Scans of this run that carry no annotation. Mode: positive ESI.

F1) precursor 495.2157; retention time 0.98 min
495.213 100
397.202 18
263.127 9
414.230 8
184.073 7
435.158 4
185.077 2
437.193 2
135.081 1
119.084 1
199.115 1
247.133 1
407.185 1
217.121 1
133.067 1
201.127 1
159.113 1

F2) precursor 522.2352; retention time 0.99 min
449.149 100
393.086 35
495.213 23
522.239 17
337.023 10
505.223 9
260.992 5
495.330 2

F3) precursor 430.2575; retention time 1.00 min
133.064 100
251.127 50
430.258 37
343.135 24
321.239 21
399.195 16
399.326 13
413.196 10
279.120 9
385.205 8
235.139 5
227.046 4
381.315 4
88.111 4
287.069 4
135.079 3
338.958 3
261.119 2

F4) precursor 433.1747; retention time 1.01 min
416.214 100
119.085 51
120.089 28
135.080 22
430.257 15
251.129 15
133.065 14
136.083 11
282.143 10
281.137 8
415.214 7
134.068 4
433.169 4
147.065 3
279.128 3
413.196 3
385.201 3
343.124 3

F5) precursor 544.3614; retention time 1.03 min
544.363 100
542.323 77
88.113 26
184.073 15
469.115 8
524.312 6
525.184 6
542.425 6
484.120 3
502.133 3
119.084 2
542.213 2
525.163 2
413.052 2
542.266 2

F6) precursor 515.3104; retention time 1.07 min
468.308 100
515.314 97
184.073 23
59.062 13
450.298 11
498.266 3
285.241 3
457.286 2
416.214 2
101.108 2

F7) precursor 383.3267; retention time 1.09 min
383.329 100
339.168 20
301.147 18
283.108 17
227.045 14
59.062 6
157.108 4
133.063 4
337.216 4
231.107 3
283.129 3
322.984 3
88.114 2
249.110 2
95.103 2
292.982 2
287.103 2
123.114 2

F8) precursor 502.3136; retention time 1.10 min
494.322 100
184.073 53
502.316 14
476.314 12
119.086 4
88.112 3
311.258 3
124.999 2

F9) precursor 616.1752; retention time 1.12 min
616.176 100
184.073 45
568.339 34
557.161 10
550.329 5
124.999 2
498.147 1

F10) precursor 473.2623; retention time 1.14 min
473.261 100
59.061 59
398.325 40
423.332 37
440.356 34
440.281 23
398.207 16
440.315 12
283.176 10
397.201 8
456.241 6
133.086 5
427.238 5
177.114 4
119.085 3
423.304 3
427.270 2
423.263 2

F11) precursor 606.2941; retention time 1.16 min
606.295 100
590.321 36
531.247 25
547.221 20
407.255 4
385.273 2
162.954 2
104.107 1
146.981 1

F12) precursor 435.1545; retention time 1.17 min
435.154 100
419.186 48
397.199 46
263.126 5
397.173 5
137.076 4
267.201 1

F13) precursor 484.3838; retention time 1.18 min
484.385 100
435.156 85
467.358 43
419.185 20
397.205 20
133.084 16
88.110 16
177.108 13
89.067 13
185.187 9
185.071 9
88.077 9
186.074 8
418.221 8
101.067 7
221.131 7
467.380 7
327.199 6

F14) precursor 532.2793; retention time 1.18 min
385.272 100
532.278 84
526.290 60
473.202 13
512.335 7
104.106 6
508.280 2
354.281 2

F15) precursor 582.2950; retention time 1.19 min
582.295 100
523.221 24
558.292 21
499.221 7
162.955 3
104.106 1
184.073 1
544.336 1
86.097 1

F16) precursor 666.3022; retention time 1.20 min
582.294 100
666.305 85
642.305 77
523.221 25
606.287 24
343.195 9
526.257 9
550.259 9
367.193 7
558.298 6
547.215 4
361.201 3
479.191 3
584.301 3
104.105 3
497.186 3
560.303 3
642.470 3

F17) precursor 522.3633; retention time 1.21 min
184.073 100
185.076 42
186.077 29
504.336 9
124.999 3
86.096 2

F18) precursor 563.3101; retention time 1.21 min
522.342 100
184.073 37
185.076 12
186.078 8
563.311 5
504.334 5
544.346 4
479.189 4
104.107 4
240.098 3
343.193 2
125.000 2
526.329 2

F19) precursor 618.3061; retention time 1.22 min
618.307 100
544.339 97
184.074 19
558.287 14
502.259 7
602.389 6
559.162 5
473.197 5
337.204 5
526.329 4
499.211 4
104.107 3
563.317 3

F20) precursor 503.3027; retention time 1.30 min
503.295 100
362.276 64
485.286 10
361.272 7
331.282 2
270.229 2
204.182 2

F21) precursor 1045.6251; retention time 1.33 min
544.340 100
1045.624 74
520.339 63
566.321 8
507.248 8
184.072 3
526.328 2

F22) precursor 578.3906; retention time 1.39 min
520.340 100
558.296 20
184.073 11
578.393 9
499.222 5
502.329 5
451.163 2

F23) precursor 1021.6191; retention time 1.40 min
520.339 100
1021.624 50
776.568 19
544.339 17
496.340 3
591.359 2
502.329 2

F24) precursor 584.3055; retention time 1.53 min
496.338 100
584.310 68
497.340 35
184.073 21
525.237 12
478.325 7
554.394 6
549.451 3
104.107 2
421.230 2

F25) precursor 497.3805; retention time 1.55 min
184.073 100
479.332 62
185.076 46
104.108 21
125.000 9
314.277 8
105.111 8
495.754 7
86.098 5
400.342 3
420.258 3
258.109 3
313.273 2

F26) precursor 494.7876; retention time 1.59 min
478.329 100
461.188 10
419.253 9
184.073 6
478.214 4
283.264 3
163.029 2

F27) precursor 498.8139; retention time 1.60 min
184.073 100
480.334 45
185.076 45
186.077 33
104.107 20
124.999 9
105.111 8
315.279 6
86.097 5
481.338 4
496.755 3
314.275 3
127.003 3
421.260 3
313.273 3
106.114 3

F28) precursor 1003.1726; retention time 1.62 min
991.670 100
992.675 92
1003.159 52
577.371 46
496.339 39
518.318 23
497.342 14
993.677 11
519.323 7
459.248 4
184.072 3
510.356 2
478.329 2

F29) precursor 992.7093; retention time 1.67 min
496.340 100
497.344 96
989.489 14
184.073 12
600.443 11
478.330 9
479.333 8
599.440 7
511.357 3

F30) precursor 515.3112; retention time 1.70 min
515.314 100
512.415 46
478.328 30
104.107 20
327.201 20
313.273 9
478.258 7
449.196 7
495.391 5
485.776 5
475.214 4
240.099 3
334.960 3
184.073 3
437.197 3
496.339 3
419.185 2
419.253 2

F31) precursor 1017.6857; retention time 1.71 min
1017.684 100
522.355 13
496.340 12
1014.418 2
184.073 2
515.314 1
625.454 1
478.329 1
504.344 1
599.439 1

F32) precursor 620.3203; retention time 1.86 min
620.322 100
614.482 83
415.253 27
184.073 11
560.302 10
504.274 7
475.211 3
133.086 3
104.107 2
501.228 2
371.225 2
177.112 2

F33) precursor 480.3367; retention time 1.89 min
480.342 100
339.290 81
462.298 25
308.295 7
419.257 5
184.073 5
240.100 3
104.107 3
181.026 2
125.000 2
265.253 2

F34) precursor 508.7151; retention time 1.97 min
482.359 100
482.402 31
283.176 22
184.073 10
465.376 6
177.113 2

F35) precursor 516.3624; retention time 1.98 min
184.073 100
510.352 32
492.341 22
516.363 16
327.289 11
125.000 10
457.291 5
433.270 4
258.110 2

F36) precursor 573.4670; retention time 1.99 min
473.264 100
532.337 78
573.466 12
327.290 11
532.386 9
146.981 3
429.238 3

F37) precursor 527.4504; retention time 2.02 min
328.205 100
327.202 97
512.360 51
133.086 39
510.406 35
177.111 16
89.061 16
134.089 12
184.072 7
178.115 6
494.349 6
510.188 5
221.138 5
185.076 4
284.178 4
283.176 3
239.149 3
186.077 3

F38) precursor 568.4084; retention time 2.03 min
510.355 100
184.073 16
548.368 10
568.409 9
492.344 6
548.306 4
531.273 4

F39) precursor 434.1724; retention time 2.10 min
378.095 100
336.179 46
272.207 30
377.087 30
321.027 25
322.030 24
244.998 21
224.054 20
279.119 19
417.348 18
280.120 18
421.313 16
216.155 13
147.116 13
148.119 13
177.116 12
242.063 10
159.075 10

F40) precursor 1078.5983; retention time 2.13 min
531.274 100
548.301 37
397.201 6
119.086 3
411.180 3
590.333 3

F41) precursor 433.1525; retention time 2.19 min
399.309 100
433.154 30
377.092 14
321.029 5
335.177 3
279.114 2
223.052 2

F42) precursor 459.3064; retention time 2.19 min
459.310 100
399.308 57
433.156 51
377.091 21
321.029 12
333.246 9
417.312 6
279.114 5
215.145 4
375.260 4
377.267 4
335.176 4
271.208 4
334.222 3
377.337 3
431.782 3
244.996 2
437.146 2

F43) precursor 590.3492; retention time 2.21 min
553.256 100
59.063 11
530.383 3
419.182 3
531.276 2

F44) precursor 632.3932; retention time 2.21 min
590.331 100
553.257 44
632.391 26
102.128 8
530.381 6
590.437 6
101.108 3
589.336 3
531.274 3
143.155 2

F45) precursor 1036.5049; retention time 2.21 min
531.275 100
590.333 50
548.302 48
1036.515 42
553.256 23
632.390 22
547.359 15
546.356 13
548.361 12
119.085 7
530.379 5
307.121 5
397.199 4
547.266 3
411.181 3
506.248 3
547.396 3
133.064 2

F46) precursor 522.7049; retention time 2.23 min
184.073 100
337.273 42
263.236 42
355.284 33
504.344 30
245.226 22
104.107 15
372.310 8
283.261 6
124.999 6
372.344 6
319.301 6
339.288 4
86.096 4
331.222 4
504.387 3
175.147 3
147.117 3

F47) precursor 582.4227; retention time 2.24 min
524.372 100
184.073 39
569.230 31
582.423 9
562.327 8
503.251 3
506.361 2

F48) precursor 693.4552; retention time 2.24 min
693.453 100
524.370 95
184.073 33
569.228 11
582.423 9
573.416 5
506.363 4
562.326 3
591.427 3
651.440 2

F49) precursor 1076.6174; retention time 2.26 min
546.354 100
1047.734 54
1076.619 44
524.371 10
487.279 5
184.073 2

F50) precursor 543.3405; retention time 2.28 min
333.301 100
151.097 87
341.306 72
240.100 71
350.329 69
506.292 41
104.108 37
506.357 26
181.027 23
477.231 23
503.256 15
484.249 14
447.218 11
216.982 11
364.024 10
506.378 10
526.363 8
334.961 7

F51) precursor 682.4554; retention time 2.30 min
633.455 100
622.340 64
562.316 6
546.357 4
104.108 4
506.291 3
487.279 3
605.194 3
628.499 3
616.173 3
664.267 2

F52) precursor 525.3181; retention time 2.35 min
184.073 100
507.363 87
185.076 41
104.108 24
342.309 10
125.000 10
105.111 10
523.697 9
86.098 5
448.290 5
258.110 4
506.361 4
341.304 4
166.063 2

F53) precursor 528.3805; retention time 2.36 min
528.382 100
184.073 91
185.076 33
525.375 33
507.363 24
125.000 11
342.308 9
186.077 8
510.370 7
187.081 3
448.293 3
341.307 3
104.108 3
105.110 2
258.109 2

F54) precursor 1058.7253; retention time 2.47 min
1047.736 100
1058.724 68
524.370 24
1048.737 21
546.353 13
527.380 5
525.373 2

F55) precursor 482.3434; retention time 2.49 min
341.306 100
464.314 30
310.310 9
421.271 7

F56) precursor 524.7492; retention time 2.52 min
184.073 100
506.361 70
104.108 24
341.306 11
125.000 10
522.698 6
86.098 6
258.110 5
447.286 4
507.363 3
166.063 2
60.083 2
185.076 2

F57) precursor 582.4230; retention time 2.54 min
524.372 100
487.280 15
184.073 11
546.353 9
582.424 8
506.360 6
341.306 2

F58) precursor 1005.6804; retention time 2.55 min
524.372 100
1005.689 38
219.175 18
583.387 6
506.361 2

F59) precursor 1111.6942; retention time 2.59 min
581.243 100
546.352 63
525.179 49
637.306 38
1111.704 17
393.086 17
337.024 15
469.117 11
487.281 2

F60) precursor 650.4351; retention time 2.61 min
581.242 100
650.433 55
525.180 54
637.305 42
337.024 19
184.073 18
393.087 17
469.118 11

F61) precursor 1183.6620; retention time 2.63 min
524.372 100
1183.657 83
546.353 69
547.357 58
531.274 37
1160.670 18
548.301 4
506.363 3
487.279 3

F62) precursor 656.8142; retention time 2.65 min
639.311 100
583.249 34
637.304 32
640.313 24
581.241 11
582.245 9
527.185 8
584.249 7
638.307 5
531.273 5
654.331 5
526.182 3
589.325 3
525.180 2

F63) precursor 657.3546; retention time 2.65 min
640.315 100
584.251 26
637.305 24
639.310 18
583.249 17
638.308 16
581.240 11
582.245 7
528.184 5
527.186 5
526.182 3
525.177 2
654.329 2
655.338 2

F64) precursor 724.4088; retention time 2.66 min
724.409 100
659.287 24
88.113 21
88.076 1
722.097 1
637.305 1

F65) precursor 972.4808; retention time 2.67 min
637.305 100
654.333 31
972.485 20
638.312 14
581.243 12
655.336 4

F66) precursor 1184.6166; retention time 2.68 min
531.274 100
1184.600 48
637.305 24
548.301 9
581.242 5
397.200 4
654.331 4
972.484 3
638.307 2
411.180 2
119.085 2

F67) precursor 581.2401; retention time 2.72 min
581.242 100
538.387 18
525.180 18
337.024 7
393.087 5
469.117 4
184.073 3
520.378 2
147.117 1
521.329 1
579.391 1
239.047 1

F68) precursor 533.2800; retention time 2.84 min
531.271 100
533.279 26
119.085 22
263.126 9
397.202 7
120.089 7
133.065 6
411.179 6
510.388 5
307.117 4
529.555 2

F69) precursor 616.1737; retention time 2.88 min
616.176 100
538.386 37
557.161 13
184.073 9
520.376 5
498.150 2
355.319 1

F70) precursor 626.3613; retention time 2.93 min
626.358 100
597.306 43
88.112 25
597.447 9
560.364 4
539.387 3
501.287 3
539.262 2
537.284 2
455.138 2
159.079 1
481.225 1
566.353 1
597.369 1
502.199 1
501.313 1
562.494 1

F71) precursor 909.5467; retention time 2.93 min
553.255 100
909.547 13
626.359 10

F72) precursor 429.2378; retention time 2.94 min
429.240 100
384.337 16
324.323 5
383.321 5
313.207 2
85.029 1
59.064 1
243.156 1
123.120 1

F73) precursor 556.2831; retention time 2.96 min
539.256 100
539.390 43
159.080 22
556.276 13
483.194 12
373.101 7
175.017 5
231.077 5
521.379 4
184.073 4
357.067 4
371.230 4
253.123 3
371.101 2
131.085 2

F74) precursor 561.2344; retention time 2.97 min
539.254 100
561.236 83
556.271 19
556.437 16
483.191 15
159.080 12
539.385 9
502.295 8
357.070 6
373.100 6
231.077 6
556.182 5
371.102 4
253.123 3
556.374 3
175.016 3
299.063 3
371.220 2

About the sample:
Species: Mus musculus
This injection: treatment: maternal control diet plus BPA; time: 10 months; material: plasma
Project: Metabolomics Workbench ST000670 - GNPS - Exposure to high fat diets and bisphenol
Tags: Metabolomics Workbench, ST000670, MS analysis
MassIVE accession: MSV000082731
